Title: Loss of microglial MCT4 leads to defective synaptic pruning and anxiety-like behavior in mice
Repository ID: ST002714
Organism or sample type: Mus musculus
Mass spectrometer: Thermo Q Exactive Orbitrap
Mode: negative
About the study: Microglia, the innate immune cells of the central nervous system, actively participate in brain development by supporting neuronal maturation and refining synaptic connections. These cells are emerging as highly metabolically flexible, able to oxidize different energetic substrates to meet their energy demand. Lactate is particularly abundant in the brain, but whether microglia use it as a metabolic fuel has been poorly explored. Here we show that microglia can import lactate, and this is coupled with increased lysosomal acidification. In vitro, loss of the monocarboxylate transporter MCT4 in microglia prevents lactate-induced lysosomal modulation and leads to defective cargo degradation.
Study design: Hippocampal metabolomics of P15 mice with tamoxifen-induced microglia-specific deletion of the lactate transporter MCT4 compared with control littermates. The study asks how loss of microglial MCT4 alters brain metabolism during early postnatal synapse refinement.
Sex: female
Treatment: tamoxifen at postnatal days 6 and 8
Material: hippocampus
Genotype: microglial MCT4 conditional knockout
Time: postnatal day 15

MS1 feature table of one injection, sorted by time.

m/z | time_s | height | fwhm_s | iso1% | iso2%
855.501 | 125 | 1.1e4 | 4 | - | -
128.011 | 125 | 1.6e4 | 4 | - | -
211.133 | 125 | 1.1e4 | 2 | - | -
147.019 | 125 | 4.1e3 | 4 | - | -
881.517 | 126 | 2.2e4 | 3 | - | -
313.238 | 126 | 6.3e3 | 4 | - | -
427.182 | 126 | 4.8e3 | 9 | - | -
780.519 | 126 | 4.3e3 | 8 | - | -
580.360 | 126 | 4.3e3 | 9 | - | -
137.009 | 126 | 3.2e3 | 5 | - | -
819.518 | 127 | 8.7e3 | 3 | - | -
784.492 | 127 | 6.3e3 | 2 | - | -
419.151 | 127 | 5.6e4 | 14 | - | -
421.148 | 127 | 2.3e4 | 16 | - | -
114.008 | 127 | 5.5e3 | 4 | - | -
907.533 | 127 | 5.1e3 | 2 | - | -
166.061 | 127 | 3.7e3 | 3 | - | -
313.078 | 128 | 5.2e4 | 2 | - | -
837.506 | 128 | 8.5e3 | 3 | - | -
855.517 | 128 | 7.9e3 | 3 | - | -
111.055 | 128 | 4.3e3 | 7 | - | -
255.196 | 128 | 4.1e3 | 6 | - | -
109.003 | 128 | 2.7e4 | 12 | - | -
115.013 | 128 | 1.6e4 | 7 | - | -
96.019 | 128 | 1.2e4 | 3 | - | -
107.995 | 128 | 1.0e4 | 3 | - | -
93.044 | 128 | 6.0e3 | 7 | - | -
83.000 | 130 | 4.4e3 | 5 | - | -
295.228 | 130 | 2.8e4 | 2 | - | -
271.228 | 130 | 2.1e4 | 3 | - | -
456.271 | 130 | 7.9e3 | 10 | - | -
158.054 | 130 | 7.0e3 | 11 | - | -
421.299 | 130 | 6.9e3 | 15 | - | -
479.117 | 130 | 6.3e3 | 9 | - | -
343.267 | 130 | 6.1e3 | 22 | - | -
389.253 | 130 | 5.7e3 | 5 | - | -
397.254 | 130 | 5.7e3 | 11 | - | -
512.361 | 130 | 5.1e3 | 4 | - | -
154.027 | 130 | 5.0e3 | 7 | - | -
526.202 | 130 | 4.6e3 | 8 | - | -
226.109 | 130 | 3.9e3 | 4 | - | -
381.260 | 131 | 4.9e3 | 5 | - | -
109.039 | 131 | 9.4e4 | 12 | - | -
110.034 | 131 | 4.0e4 | 12 | - | -
82.028 | 131 | 3.4e4 | 12 | - | -
269.212 | 131 | 1.3e4 | 3 | - | -
125.034 | 131 | 1.1e4 | 15 | - | -
165.077 | 131 | 1.1e4 | 22 | - | -
81.044 | 131 | 1.0e4 | 8 | - | -
140.045 | 131 | 8.5e3 | 12 | - | -
152.045 | 131 | 8.3e3 | 14 | - | -
105.019 | 131 | 6.3e3 | 9 | - | -
149.082 | 131 | 6.1e3 | 13 | - | -
243.100 | 131 | 6.0e3 | 16 | - | -
112.998 | 131 | 5.9e3 | 8 | - | -
94.028 | 131 | 5.6e3 | 14 | - | -
229.084 | 131 | 5.4e3 | 15 | - | -
114.018 | 131 | 5.1e3 | 12 | - | -
166.025 | 131 | 4.9e3 | 7 | - | -
214.036 | 131 | 4.6e3 | 10 | - | -
230.104 | 131 | 4.2e3 | 11 | - | -
124.050 | 132 | 7.1e4 | 11 | - | -
69.008 | 132 | 6.2e4 | 7 | - | -
147.066 | 132 | 5.4e4 | 21 | - | -
97.003 | 132 | 5.3e4 | 7 | - | -
107.024 | 132 | 5.0e4 | 11 | - | -
161.046 | 132 | 4.6e4 | 11 | - | -
66.008 | 132 | 4.4e4 | 7 | - | -
136.050 | 132 | 4.3e4 | 21 | - | -
148.050 | 132 | 3.6e4 | 13 | - | -
105.044 | 132 | 3.2e4 | 21 | - | -
65.997 | 132 | 2.9e4 | 7 | - | -
173.082 | 132 | 2.8e4 | 14 | - | -
138.066 | 132 | 2.6e4 | 21 | - | -
97.039 | 132 | 2.6e4 | 22 | - | -
198.078 | 132 | 2.6e4 | 21 | - | -
163.025 | 132 | 2.5e4 | 4 | - | -
175.061 | 132 | 2.5e4 | 13 | - | -
121.014 | 132 | 2.3e4 | 7 | - | -
150.066 | 132 | 2.3e4 | 26 | - | -
200.093 | 132 | 2.2e4 | 11 | - | -
111.018 | 132 | 2.2e4 | 11 | - | -
150.030 | 132 | 2.2e4 | 11 | - | -
96.055 | 132 | 2.1e4 | 12 | - | -
98.034 | 132 | 2.1e4 | 8 | - | -
96.008 | 132 | 1.8e4 | 15 | - | -
108.055 | 132 | 1.7e4 | 11 | - | -
156.055 | 132 | 1.7e4 | 21 | - | -
121.039 | 132 | 1.6e4 | 13 | - | -
98.011 | 132 | 1.6e4 | 9 | - | -
135.066 | 132 | 1.6e4 | 11 | - | -
151.025 | 132 | 1.5e4 | 7 | - | -
188.093 | 132 | 1.4e4 | 21 | - | -
162.066 | 132 | 1.4e4 | 21 | - | -
80.024 | 132 | 1.3e4 | 11 | - | -
79.016 | 132 | 1.3e4 | 9 | - | -
137.045 | 132 | 1.3e4 | 7 | - | -
99.990 | 132 | 1.2e4 | 6 | - | -
162.041 | 132 | 1.2e4 | 7 | - | -
82.016 | 132 | 1.2e4 | 9 | - | -
